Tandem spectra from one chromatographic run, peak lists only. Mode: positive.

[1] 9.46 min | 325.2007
233.886  0.172
261.893  0.127
279.913  0.184
286.924  0.160
323.166  0.136
323.286  0.166
323.311  0.127
325.199  1.000

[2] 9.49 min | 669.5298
171.025  0.064
213.105  0.066
227.201  0.062
233.241  0.104
283.279  0.059
370.341  0.067
377.191  0.075
395.330  0.062
419.304  0.060
471.370  0.064
495.360  0.064
522.277  0.076
652.592  0.074
655.556  0.114
666.533  0.091
667.519  0.058
667.554  0.059
669.529  1.000

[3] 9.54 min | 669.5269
81.070  0.046
99.082  0.056
118.079  0.044
166.091  0.090
228.199  0.045
308.260  0.047
310.324  0.062
325.115  0.052
338.296  0.045
351.247  0.061
383.251  0.045
384.297  0.059
478.136  0.074
578.682  0.054
634.580  0.049
666.570  0.086
667.556  0.092
669.521  1.000

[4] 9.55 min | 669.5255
115.060  0.052
153.103  0.051
159.120  0.041
209.191  0.046
226.112  0.039
229.200  0.046
325.207  0.063
365.118  0.040
377.222  0.039
395.338  0.051
400.303  0.044
441.329  0.072
495.438  0.041
573.396  0.041
666.528  0.059
667.481  0.100
667.535  0.096
669.524  1.000

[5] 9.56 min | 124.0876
123.090  0.053
124.041  0.036
124.066  0.194
124.089  1.000

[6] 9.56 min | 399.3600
109.055  0.062
109.097  0.085
111.108  0.078
123.082  0.070
141.171  0.049
162.138  0.068
215.182  0.055
221.228  0.075
228.129  0.049
238.076  0.063
299.159  0.054
361.283  0.047
381.299  0.061
381.365  0.051
397.350  0.067
397.374  0.083
397.468  0.060
399.358  1.000

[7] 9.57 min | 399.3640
97.057  0.123
109.071  0.157
123.080  0.064
135.133  0.064
163.150  0.076
177.160  0.063
181.193  0.105
197.989  0.067
256.034  0.082
269.193  0.084
269.212  0.065
285.273  0.073
303.280  0.125
313.284  0.109
381.320  0.075
397.305  0.127
397.387  0.071
399.362  1.000

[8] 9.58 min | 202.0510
100.074  0.156
167.332  0.054
202.049  1.000

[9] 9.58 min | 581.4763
95.087  0.059
97.100  0.052
137.124  0.051
141.126  0.057
164.115  0.056
179.145  0.070
181.147  0.051
255.217  0.066
263.238  0.057
269.168  0.049
312.244  0.050
324.234  0.052
395.328  0.062
411.242  0.050
411.369  0.056
537.356  0.060
564.379  0.051
581.471  1.000

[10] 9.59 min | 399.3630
81.069  0.065
93.059  0.069
111.115  0.127
126.137  0.060
149.112  0.069
149.127  0.084
164.121  0.071
165.132  0.067
177.129  0.136
177.169  0.060
258.244  0.065
281.073  0.062
303.301  0.152
365.201  0.073
397.259  0.079
397.343  0.116
397.386  0.093
399.358  1.000

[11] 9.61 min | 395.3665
83.080  0.257
86.101  0.207
95.092  0.195
105.072  0.126
195.120  0.211
221.212  0.176
227.163  0.188
265.194  0.188
275.243  0.146
290.860  0.050
334.309  0.061
338.105  0.115
367.203  0.123
378.299  0.238
393.217  0.138
393.250  0.207
393.359  0.211
395.369  1.000

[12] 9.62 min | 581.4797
139.068  0.089
159.123  0.069
228.211  0.080
233.163  0.087
250.249  0.108
251.266  0.083
253.174  0.079
262.249  0.214
285.238  0.102
359.307  0.069
372.335  0.069
411.332  0.087
532.472  0.079
562.521  0.172
563.483  0.095
563.531  0.106
579.442  0.098
581.474  1.000

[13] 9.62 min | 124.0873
83.055  0.010
124.088  1.000

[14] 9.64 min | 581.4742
84.093  0.210
151.153  0.235
183.120  0.198
229.212  0.263
245.212  0.389
251.234  0.202
262.243  1.000
262.273  0.372
263.259  0.215
296.294  0.186
297.248  0.215
322.164  0.170
323.265  0.231
491.422  0.215
536.517  0.174
562.454  0.518
562.520  0.482
579.489  0.251

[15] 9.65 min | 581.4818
120.068  0.060
189.169  0.080
209.194  0.058
235.238  0.051
246.196  0.051
262.248  0.147
280.265  0.054
283.264  0.050
284.163  0.053
337.116  0.064
365.145  0.053
406.405  0.046
560.541  0.076
562.510  0.199
563.502  0.045
578.378  0.054
579.502  0.049
581.480  1.000

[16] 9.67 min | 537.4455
163.122  0.155
227.155  0.182
255.237  0.148
265.293  0.178
282.283  0.222
309.245  0.209
337.119  0.165
339.223  0.135
463.429  0.135
471.797  0.135
489.805  0.195
492.807  0.192
517.464  0.236
519.486  0.162
534.484  0.135
535.439  0.141
535.464  0.155
537.444  1.000

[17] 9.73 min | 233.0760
123.038  0.075
233.079  1.000

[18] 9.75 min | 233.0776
163.226  0.138
233.079  1.000

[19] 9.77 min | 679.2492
117.088  0.049
163.078  0.054
239.129  0.037
247.152  0.039
281.190  0.046
337.102  0.551
338.047  0.044
338.109  0.093
340.121  0.041
365.046  0.092
365.137  1.000
366.139  0.147
367.131  0.070
401.360  0.038
415.209  0.040
421.228  0.036
676.625  0.040
677.503  0.058

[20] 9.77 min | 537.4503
131.088  0.083
139.082  0.109
162.088  0.089
264.253  0.104
264.279  0.127
274.825  0.147
318.806  0.089
332.930  0.032
394.340  0.055
408.767  0.067
423.228  0.099
451.799  0.032
503.863  0.077
507.766  0.062
507.814  0.040
511.827  0.028
535.403  0.062
537.447  1.000

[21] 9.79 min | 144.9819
121.965  1.000
123.968  0.091
131.956  0.154
144.981  0.586

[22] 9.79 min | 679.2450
163.064  0.090
242.181  0.050
279.160  0.053
336.974  0.062
337.033  0.087
337.100  0.403
337.231  0.046
338.087  0.087
338.110  0.119
365.136  1.000
366.138  0.234
377.194  0.050
396.351  0.054
423.219  0.050
423.344  0.047
608.393  0.050
677.508  0.048
677.554  0.043

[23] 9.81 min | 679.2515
205.165  0.051
227.202  0.057
233.104  0.068
267.148  0.057
283.252  0.074
337.042  0.083
337.107  0.745
337.149  0.048
338.095  0.166
365.137  1.000
366.125  0.221
377.242  0.065
414.364  0.048
617.526  0.041
664.413  0.048
677.437  0.049
677.526  0.089
677.574  0.055

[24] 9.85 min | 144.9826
103.938  0.242
121.968  1.000

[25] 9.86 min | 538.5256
209.220  0.070
234.155  0.037
252.275  0.059
253.278  0.087
264.268  1.000
265.272  0.213
282.215  0.059
282.243  0.042
282.282  0.217
283.281  0.049
502.486  0.088
502.522  0.040
503.500  0.058
520.431  0.101
520.510  0.807
521.515  0.288
536.449  0.040
538.522  0.054

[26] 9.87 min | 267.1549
258.826  1.000
260.035  1.000

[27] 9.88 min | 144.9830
103.956  0.138
121.940  0.401
121.965  1.000
123.930  0.078
131.970  0.101
133.977  0.156

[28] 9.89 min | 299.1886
184.889  0.118
270.278  0.204
297.312  0.237
299.185  1.000

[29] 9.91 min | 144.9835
103.957  0.440
105.939  0.121
121.921  0.125
121.945  0.194
121.967  1.000
131.929  0.086
144.980  0.625

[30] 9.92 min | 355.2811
216.921  0.875
217.083  1.000
230.125  0.625
353.192  0.714

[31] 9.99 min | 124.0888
84.918  0.033
84.959  0.048
90.948  0.135
115.957  0.016
116.976  0.096
124.088  1.000

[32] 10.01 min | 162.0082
97.971  0.829
98.010  0.171
105.034  0.792
134.984  0.488
147.969  1.000
150.991  0.549
157.986  0.476
159.971  0.451

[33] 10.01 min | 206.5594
84.959  0.159
105.033  1.000
106.039  0.408
125.073  0.105
125.988  0.137
143.999  0.551
150.989  0.087
161.959  0.169
162.006  0.492
165.108  0.100
182.959  0.098
185.019  0.091
191.130  0.102
196.937  0.073
198.020  0.093
199.994  0.125
200.946  0.146
203.982  0.134

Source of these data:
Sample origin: Homo sapiens
Acquired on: maXis
Study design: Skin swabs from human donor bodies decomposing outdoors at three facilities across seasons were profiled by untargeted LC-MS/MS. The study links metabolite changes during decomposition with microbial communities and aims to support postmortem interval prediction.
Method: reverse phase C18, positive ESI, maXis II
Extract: 80% methanol
Treatment: decomposition of donor body outdoors
Clinical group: deceased
Material: skin swab
Title: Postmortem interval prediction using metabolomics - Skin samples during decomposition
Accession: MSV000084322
